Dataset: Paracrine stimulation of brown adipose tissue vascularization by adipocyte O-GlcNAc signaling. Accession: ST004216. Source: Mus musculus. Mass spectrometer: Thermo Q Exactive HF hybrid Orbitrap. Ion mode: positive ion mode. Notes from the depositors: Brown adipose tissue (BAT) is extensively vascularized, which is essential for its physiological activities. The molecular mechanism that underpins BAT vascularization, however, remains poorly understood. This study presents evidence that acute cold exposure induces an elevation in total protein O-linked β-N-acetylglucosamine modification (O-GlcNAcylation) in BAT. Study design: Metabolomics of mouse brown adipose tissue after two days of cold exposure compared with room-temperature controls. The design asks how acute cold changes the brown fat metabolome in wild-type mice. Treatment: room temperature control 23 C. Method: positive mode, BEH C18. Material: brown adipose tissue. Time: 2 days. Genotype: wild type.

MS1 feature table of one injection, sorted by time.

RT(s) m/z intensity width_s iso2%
517 320.2560 4.8e6 5 -
517 286.3105 6.2e5 3 -
518 75.0442 4.0e6 4 -
518 277.2164 2.3e6 3 -
518 256.2273 6.7e5 3 -
518 110.0088 4.0e5 96 -
518 244.2273 3.0e5 3 -
518 212.2012 4.0e6 3 -
518 125.9865 1.8e6 4 -
518 234.1830 8.0e5 3 -
518 317.2087 6.1e5 4 -
519 279.2319 2.7e6 3 -
519 383.2040 1.4e6 3 -
519 361.2221 1.1e6 3 -
519 356.3523 7.8e5 5 -
519 219.1746 6.2e5 4 -
519 265.2163 5.7e5 3 -
519 319.2242 5.2e5 3 -
519 378.2487 3.6e5 5 -
519 359.2193 3.4e5 2 -
520 328.3209 7.6e5 3 -
520 242.2844 6.9e5 3 -
520 227.2008 5.1e5 3 -
520 293.2085 8.1e5 5 -
520 96.9720 3.7e5 113 -
520 142.0351 3.3e5 92 -
521 143.9592 2.8e6 9 -
521 271.2268 1.0e6 4 -
521 284.2584 8.0e5 3 -
521 223.1864 7.9e5 2 -
521 273.1851 6.7e5 3 -
521 285.2424 5.6e5 6 -
521 284.1533 4.0e5 2 -
521 278.2479 4.1e6 6 -
521 125.9864 1.7e6 6 -
521 224.2011 6.1e5 3 -
521 221.0846 5.6e5 2 -
521 261.2213 4.4e5 6 -
521 163.0607 4.2e5 2 -
521 306.2402 4.2e5 3 -
521 265.1771 4.1e5 3 -
521 243.1956 3.8e5 3 -
521 179.0229 3.6e5 171 -
522 466.2931 6.5e5 2 -
523 360.3624 3.8e5 3 -
524 319.2436 2.1e6 6 -
524 341.3161 1.0e6 5 -
524 334.2142 6.2e5 6 -
524 339.2503 5.0e5 2 -
524 281.2475 4.8e5 3 -
524 299.2580 3.7e5 3 -
524 400.3421 7.9e5 3 -
524 100.9569 5.4e5 171 -
525 255.2319 1.3e6 4 -
525 263.2369 6.1e5 3 -
525 343.3318 3.7e5 3 -
525 237.2214 3.4e5 5 -
526 341.2086 3.1e6 2 -
526 130.9877 1.4e6 139 -
526 173.9850 1.1e6 150 -
526 134.9966 9.8e5 76 -
526 283.2056 7.4e5 2 -
526 129.9799 6.9e5 137 -
526 285.2424 6.9e5 3 -
526 177.9809 6.5e5 154 -
526 132.9831 5.4e5 142 -
526 172.9881 5.1e5 95 -
526 357.1737 2.9e5 2 -
526 127.9642 2.9e5 125 -
526 389.1118 2.9e5 2 -
526 271.2268 1.1e6 3 -
526 293.2086 1.1e6 3 -
526 219.1745 7.9e5 3 -
526 314.3053 6.2e5 3 -
526 253.2164 5.4e5 3 -
526 288.2533 3.4e5 3 -
528 265.1774 1.8e6 2 -
528 243.1956 6.4e5 2 -
528 321.1484 4.8e5 4 -
528 183.1746 4.6e5 3 -
528 225.1852 4.2e5 3 -
528 260.2221 3.4e5 2 -
528 367.1903 3.3e5 4 -
528 207.1746 3.0e5 4 -
528 389.1723 3.0e5 4 -
528 102.9704 4.1e5 76 -
528 273.2061 3.5e5 3 -
529 426.3578 2.2e6 3 -
529 310.2375 4.6e6 3 -
529 315.1929 2.2e6 3 -
529 107.0493 1.9e6 3 -
529 181.0861 6.7e5 3 -
529 237.1487 3.0e5 2 -
531 280.2632 3.4e6 3 -
531 300.2894 1.3e6 3 -
531 309.2422 7.1e5 3 -
531 227.1642 5.4e5 3 -
531 195.1381 5.2e5 3 -
531 322.2713 4.0e5 6 -
531 342.3000 3.3e5 3 -
531 223.1693 3.2e5 4 -
531 277.2162 3.1e6 3 13
531 317.2084 2.9e6 3 -
531 335.2189 2.0e6 5 -
531 312.2531 6.5e5 3 -
531 95.0856 5.6e5 8 -
531 335.1892 5.5e5 3 -
531 252.1958 5.1e5 3 -
531 155.1067 4.3e5 3 -
531 335.1979 3.7e5 3 -
531 206.1666 3.5e5 3 -
531 261.2212 3.4e5 4 -
531 257.1511 3.1e5 2 -
531 187.1330 3.0e5 3 -
532 140.9618 2.8e6 6 -
532 101.0962 2.6e6 16 -
532 237.2213 1.7e6 2 -
532 290.2688 1.3e6 3 -
532 333.1509 5.7e5 3 -
532 540.3666 4.3e5 2 -
532 219.2108 4.0e5 2 -
532 141.9588 5.0e6 18 -
532 227.2007 3.4e5 3 -
533 304.2481 4.7e6 2 -
533 358.3678 4.1e6 3 -
533 111.1170 3.7e6 3 -
533 287.2216 2.4e6 5 -
533 332.2794 9.8e5 3 -
533 214.2167 8.4e5 2 -
533 516.3090 4.2e5 2 -
533 441.3365 3.5e5 2 -
533 297.2036 1.6e6 3 -
533 275.2217 6.8e5 3 -
533 163.9878 4.9e5 56 -
533 257.2112 4.8e5 3 -
534 149.0124 9.9e5 65 -
535 253.2163 8.8e5 3 -
535 293.2085 8.8e5 3 -
535 271.2268 5.5e5 3 -
535 314.3417 5.3e5 3 -
535 288.2532 3.4e5 3 -
536 403.2326 3.5e6 3 -
536 425.2147 3.0e6 3 -
536 291.1930 1.4e6 3 -
536 269.2112 1.4e6 3 -
536 251.2007 5.3e5 3 -
536 492.3090 4.3e5 3 -
536 286.2376 3.8e5 3 -
536 329.1594 3.8e5 2 -
536 191.1797 3.5e5 3 -
536 226.2167 4.9e6 3 -
536 319.2242 1.8e6 3 -
536 248.1986 1.2e6 3 -
536 144.9810 3.4e5 193 -
536 227.2119 3.0e5 2 -
537 225.1851 1.2e6 3 -
537 212.1647 8.1e5 3 -
537 115.0367 4.4e5 29 -
537 270.3155 8.4e5 3 -
537 207.1746 7.6e5 3 -
538 468.3087 2.7e6 2 -
538 253.6314 7.1e5 2 -
538 490.2910 3.5e5 2 -
539 214.2168 2.1e6 3 -
539 327.2318 2.0e6 3 -
539 281.2475 1.6e6 5 -
539 321.2398 1.5e6 5 -
539 367.2243 8.2e5 3 -
539 263.2370 6.8e5 6 -
539 236.1986 3.1e5 2 -
539 140.9619 2.8e6 25 -
539 161.0123 2.3e6 64 -
539 388.3937 1.0e6 3 -
539 293.2112 3.9e5 4 -
540 255.2319 2.3e6 2 -
540 542.3251 1.4e6 3 -
540 285.2212 1.0e6 3 -
540 359.1893 8.2e5 2 -
540 237.2214 5.2e5 2 -
540 350.2301 4.9e5 8 -
540 194.1154 4.6e5 3 -
540 237.1851 3.4e5 3 -
540 290.6391 3.1e5 2 -
540 366.3002 3.0e5 3 -
540 377.1620 3.0e5 2 -
540 276.2322 2.5e6 5 -
540 518.3249 1.0e6 5 -
541 280.2634 4.8e6 2 -
541 299.1857 1.9e6 3 -
541 325.1624 1.5e6 3 -
541 320.2071 1.0e6 3 -
541 317.1962 6.2e5 3 -
541 331.2118 5.7e5 3 -
541 500.2778 2.8e6 2 -
541 212.1647 1.8e6 3 -
541 133.0347 1.8e6 117 -
541 250.1414 1.3e6 3 -
541 269.6157 6.1e5 3 -
541 156.1385 5.1e5 3 -
541 476.2776 4.0e5 4 -
